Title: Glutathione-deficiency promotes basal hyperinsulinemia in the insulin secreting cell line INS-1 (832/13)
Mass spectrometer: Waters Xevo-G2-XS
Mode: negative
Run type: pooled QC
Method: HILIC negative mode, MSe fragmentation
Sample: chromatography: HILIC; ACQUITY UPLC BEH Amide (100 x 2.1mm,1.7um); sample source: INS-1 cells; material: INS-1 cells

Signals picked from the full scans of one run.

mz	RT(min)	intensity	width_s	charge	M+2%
312.894	9.29	4.6e3	35	-	-
373.100	9.29	2.6e3	58	-	-
274.879	9.30	1.3e4	16	-	-
181.024	9.30	3.5e3	97	-	-
496.157	9.30	3.5e3	32	-	-
346.976	9.32	4.5e3	55	-	-
227.004	9.32	2.2e3	9	-	-
273.889	9.34	6.2e3	32	-	-
173.090	9.34	3.9e3	36	-	-
540.182	9.34	3.7e3	20	-	-
496.165	9.34	3.3e3	8	-	-
177.902	9.35	7.0e3	69	-	-
258.922	9.35	6.0e3	65	-	-
450.158	9.35	2.4e3	21	-	-
234.917	9.37	2.3e4	51	1	-
194.906	9.37	2.2e4	61	-	-
371.104	9.37	6.4e3	82	-	-
255.880	9.37	3.5e3	12	-	-
240.870	9.37	3.0e3	27	-	-
398.117	9.39	8.3e3	12	-	-
469.154	9.39	5.8e3	23	-	-
335.078	9.39	2.6e3	40	1	-
217.001	9.41	6.1e3	18	-	-
195.906	9.42	4.2e3	62	-	-
155.946	9.44	9.7e3	63	-	-
184.993	9.44	4.3e3	74	-	-
315.933	9.44	2.4e3	14	-	-
272.883	9.46	4.3e3	59	-	-
444.136	9.46	2.3e3	23	-	-
346.972	9.47	4.1e3	14	-	-
321.063	9.47	2.3e3	17	-	-
257.964	9.49	3.4e3	7	-	-
173.956	9.51	2.6e4	59	-	-
304.927	9.51	5.4e3	52	-	-
278.930	9.51	4.1e3	55	-	-
400.102	9.51	2.2e3	41	-	-
196.993	9.53	6.5e4	65	1	-
130.088	9.54	3.7e4	4	-	-
292.892	9.55	4.4e4	47	-	-
233.923	9.55	1.5e4	55	-	-
310.900	9.55	1.0e4	37	1	-
294.885	9.55	9.4e3	58	-	-
221.031	9.55	8.2e3	34	-	-
293.890	9.55	7.7e3	51	-	-
250.980	9.55	5.6e3	71	-	-
334.937	9.55	4.5e3	52	-	-
257.960	9.55	3.8e3	43	-	-
430.835	9.55	2.4e3	48	-	-
394.904	9.55	2.2e3	50	-	-
256.962	9.57	2.1e4	48	-	-
274.879	9.57	1.8e4	17	1	17
370.867	9.57	1.1e4	45	1	-
336.898	9.57	8.0e3	53	-	-
288.908	9.57	6.2e3	48	1	-
352.856	9.57	5.8e3	11	1	-
316.928	9.57	5.0e3	53	-	-
313.930	9.57	4.9e3	73	-	-
300.967	9.57	3.3e3	80	-	-
287.912	9.57	2.5e3	58	-	-
618.480	9.57	2.3e3	10	-	-
335.902	9.57	2.3e3	11	-	-
286.914	9.59	1.5e4	24	-	-
364.890	9.59	4.0e3	37	-	-
396.865	9.59	2.3e3	41	1	-
208.934	9.62	1.5e4	65	-	-
214.913	9.64	1.1e4	62	-	-
210.931	9.66	6.4e3	69	-	-
265.146	9.69	1.6e4	8	1	-
601.362	9.69	6.6e3	12	1	17
485.222	9.69	4.8e3	12	1	-
577.126	9.69	2.4e3	13	1	-
293.180	9.71	4.5e4	10	1	-
425.258	9.71	4.4e4	10	1	6
381.231	9.71	3.8e4	11	1	7
469.284	9.71	3.5e4	11	1	8
337.204	9.71	3.0e4	11	1	-
513.309	9.71	2.5e4	11	1	8
297.152	9.71	2.2e4	14	1	7
557.336	9.71	1.3e4	12	1	11
421.225	9.71	1.1e4	13	1	7
307.194	9.71	9.0e3	12	-	-
473.283	9.71	8.3e3	12	1	-
417.209	9.71	8.0e3	12	1	12
221.028	9.71	7.4e3	6	-	-
325.512	9.71	5.9e3	6	-	-
328.183	9.71	4.8e3	12	-	-
309.173	9.71	4.5e3	13	-	-
351.217	9.71	4.0e3	12	-	-
645.389	9.71	3.7e3	13	1	-
387.159	9.71	3.7e3	9	1	-
481.329	9.71	3.1e3	15	1	-
403.193	9.71	2.9e3	13	1	-
395.246	9.71	2.8e3	11	1	-
422.223	9.71	2.4e3	9	-	-
705.408	9.71	2.3e3	9	1	-
321.209	9.73	9.8e3	13	1	-
183.012	9.73	6.5e3	17	1	-
353.213	9.73	6.0e3	8	1	-
351.222	9.73	3.9e3	12	1	-
398.232	9.73	3.5e3	14	-	-
403.198	9.73	3.1e3	9	-	-
339.534	9.73	2.6e3	6	-	-
349.204	9.73	2.2e3	14	-	-
279.231	9.74	4.4e3	10	-	-
215.075	9.74	3.1e3	7	-	-
472.287	9.74	2.5e3	12	-	-
257.241	9.76	7.2e3	12	-	-
156.011	9.76	5.6e3	19	-	-
279.235	9.76	4.0e3	12	-	-
269.249	9.78	1.2e4	23	1	-
501.132	9.80	4.4e3	16	1	14
285.269	9.80	2.4e3	18	-	-
410.159	9.83	2.6e3	7	-	-
176.843	9.90	3.1e3	34	-	-
205.159	9.90	2.7e3	60	-	-
215.072	9.92	3.6e3	22	-	-
425.122	9.93	6.2e3	20	-	-
265.076	9.93	4.1e3	4	-	-
212.223	10.00	5.7e4	42	-	-
212.339	10.00	1.7e4	18	-	-
300.955	10.02	6.4e3	22	-	-
130.089	10.04	6.8e4	5	-	-
168.990	10.04	4.0e3	7	-	-
280.965	10.05	5.0e3	12	-	-
258.922	10.06	3.9e3	6	-	-
430.165	10.06	2.9e3	16	-	-
437.207	10.06	2.7e3	12	-	-
221.031	10.08	3.4e4	19	-	-
96.976	10.08	2.2e4	27	-	-
173.956	10.08	1.6e4	20	-	-
197.994	10.08	1.5e4	24	-	-
92.963	10.08	1.3e4	38	-	-
77.968	10.08	1.0e4	34	-	-
198.991	10.08	9.8e3	22	-	-
166.982	10.08	8.2e3	11	-	-
327.180	10.08	7.6e3	8	1	-
140.998	10.08	6.9e3	48	-	-
268.128	10.08	6.8e3	24	-	-
218.975	10.08	4.8e3	62	-	-
109.966	10.08	4.7e3	18	-	-
366.167	10.08	4.3e3	22	-	-
159.007	10.08	3.5e3	37	-	-
201.019	10.08	2.7e3	30	-	-
95.978	10.10	2.7e4	33	-	-
174.954	10.10	1.3e4	20	-	-
242.104	10.10	8.7e3	11	-	-
78.962	10.10	8.5e3	31	-	-
136.936	10.10	6.2e3	40	-	-
222.031	10.10	5.4e3	16	-	-
176.929	10.10	4.0e3	10	-	-
208.043	10.10	2.9e3	45	-	-
244.958	10.10	2.9e3	16	-	-
256.962	10.12	2.2e4	24	-	-
346.978	10.12	4.1e3	7	-	-
257.960	10.12	3.7e3	13	-	-
233.923	10.13	4.4e3	17	-	-
234.923	10.13	4.0e3	30	-	-
278.941	10.13	3.4e3	11	-	-
227.038	10.13	2.6e3	6	-	-
121.013	10.15	4.6e3	21	-	-
353.208	10.17	2.8e3	8	-	-
281.247	10.20	4.3e4	66	-	-
331.263	10.20	2.2e3	10	-	-
241.216	10.22	4.2e3	14	-	-
248.579	10.22	2.4e3	19	-	-
269.246	10.24	1.0e4	15	-	-
254.983	10.24	9.5e3	29	-	-
122.974	10.24	5.7e3	50	-	-
255.395	10.24	4.5e3	16	-	-
285.269	10.24	3.6e3	9	-	-
299.259	10.24	2.2e3	32	-	-
238.094	10.25	7.7e3	44	-	-
135.944	10.27	1.2e4	61	-	-
171.064	10.27	2.6e3	31	-	-
227.201	10.29	4.2e3	48	-	-
227.035	10.29	3.1e3	33	-	-
137.939	10.30	5.5e3	76	-	-
426.022	10.30	4.1e3	23	-	-
353.202	10.30	3.6e3	11	-	-
215.072	10.30	3.4e3	18	-	-
223.029	10.30	2.7e3	5	-	-
331.267	10.30	2.4e3	54	-	-
259.073	10.32	4.7e3	20	-	-
323.217	10.32	2.8e3	14	-	-
228.930	10.32	2.7e3	16	-	-
429.079	10.32	2.5e3	56	-	-
239.090	10.37	4.7e3	16	-	-
228.933	10.37	3.0e3	15	-	-
233.923	10.39	2.6e3	7	-	-
251.068	10.44	2.4e3	7	-	-
266.080	10.46	3.0e3	10	-	-
366.164	10.46	2.6e3	6	-	-
513.314	10.48	2.2e3	10	-	-
176.981	10.49	2.6e3	20	-	-
346.973	10.51	4.3e3	82	-	-
267.063	10.51	2.9e3	17	-	-
278.941	10.51	2.4e3	9	-	-
368.977	10.54	5.6e3	8	-	-
424.179	10.54	4.7e3	4	-	-
61.989	10.54	2.7e3	5	-	-
299.150	10.54	2.6e3	21	-	-
417.208	10.56	3.2e3	58	1	-
321.210	10.57	2.9e3	59	-	-
162.961	10.59	4.7e3	95	-	-
221.031	10.61	1.2e4	21	-	-
242.101	10.61	7.2e3	49	-	-
248.079	10.61	5.7e3	42	-	-
279.163	10.61	4.4e3	36	-	-
265.146	10.62	1.7e4	42	-	-
197.093	10.62	3.4e3	11	-	-
239.091	10.62	3.3e3	8	-	-
280.965	10.68	3.3e3	5	-	-
398.107	10.68	2.4e3	7	-	-
257.237	10.69	3.9e3	12	-	-
269.249	10.73	7.3e3	6	-	-
137.033	10.73	3.7e3	6	-	-
223.036	10.73	2.3e3	5	-	-
368.977	10.76	2.7e3	10	-	-
117.927	10.78	3.8e3	56	-	-
251.065	10.78	2.5e3	22	-	-
421.226	10.78	2.4e3	48	-	-
280.965	10.81	3.2e3	7	-	-
176.980	10.81	2.8e3	30	-	-
238.091	10.85	4.9e3	10	-	-
224.092	10.85	2.7e3	22	-	-
136.936	10.86	3.8e3	9	-	-
266.080	10.88	3.2e3	27	-	-
269.246	10.90	8.0e3	13	-	-
285.269	10.90	3.5e3	6	-	-
351.255	10.92	3.3e3	7	-	-
267.063	10.93	3.5e3	22	-	-
267.067	10.97	3.9e3	7	-	-
180.838	10.97	2.9e3	162	-	-
353.205	10.98	4.0e3	18	-	-
424.174	11.04	4.3e3	6	-	-
168.990	11.04	4.1e3	5	-	-
266.151	11.10	2.8e3	13	-	-
285.272	11.12	3.6e3	8	-	-
280.965	11.12	3.0e3	13	-	-
239.084	11.12	2.9e3	7	-	-
228.930	11.12	2.4e3	8	-	-
269.249	11.13	8.4e3	23	1	-
135.942	11.17	8.9e3	5	-	-
397.227	11.17	2.7e3	55	-	-
257.241	11.20	4.0e3	13	-	-
398.108	11.20	2.7e3	22	-	-
215.075	11.22	2.9e3	9	-	-
251.065	11.22	2.4e3	21	-	-
223.039	11.22	2.4e3	9	-	-
266.080	11.25	3.4e3	21	-	-
398.102	11.25	2.9e3	24	-	-
421.221	11.29	2.4e3	15	-	-
224.092	11.31	2.6e3	20	-	-
137.985	11.32	4.1e3	15	-	-
346.978	11.34	3.7e3	9	-	-
221.031	11.36	8.0e3	9	-	-
285.269	11.36	4.3e3	19	-	-
197.093	11.36	2.5e3	20	-	-
421.228	11.37	2.6e3	9	-	-
255.392	11.37	2.4e3	18	-	-
228.930	11.39	2.2e3	10	-	-
257.237	11.41	4.4e3	10	-	-
218.975	11.41	3.3e3	21	-	-
368.974	11.44	2.7e3	47	-	-
365.263	11.44	2.3e3	6	-	-
239.090	11.53	2.6e3	17	-	-
146.967	11.54	5.4e4	4	-	-
424.177	11.54	5.0e3	7	-	-
280.959	11.57	2.7e3	11	-	-
215.072	11.59	3.0e3	13	-	-
266.151	11.61	3.1e3	13	-	-
223.036	11.61	2.5e3	17	-	-
367.218	11.61	2.4e3	42	-	-
421.228	11.61	2.4e3	9	-	-
311.296	11.64	2.4e3	6	-	-
321.213	11.64	2.3e3	17	-	-
242.104	11.66	5.2e3	12	-	-
228.933	11.68	2.4e3	21	-	-
197.093	11.71	2.6e3	6	-	-
248.079	11.75	6.7e3	31	-	-
267.067	11.88	4.3e3	11	-	-
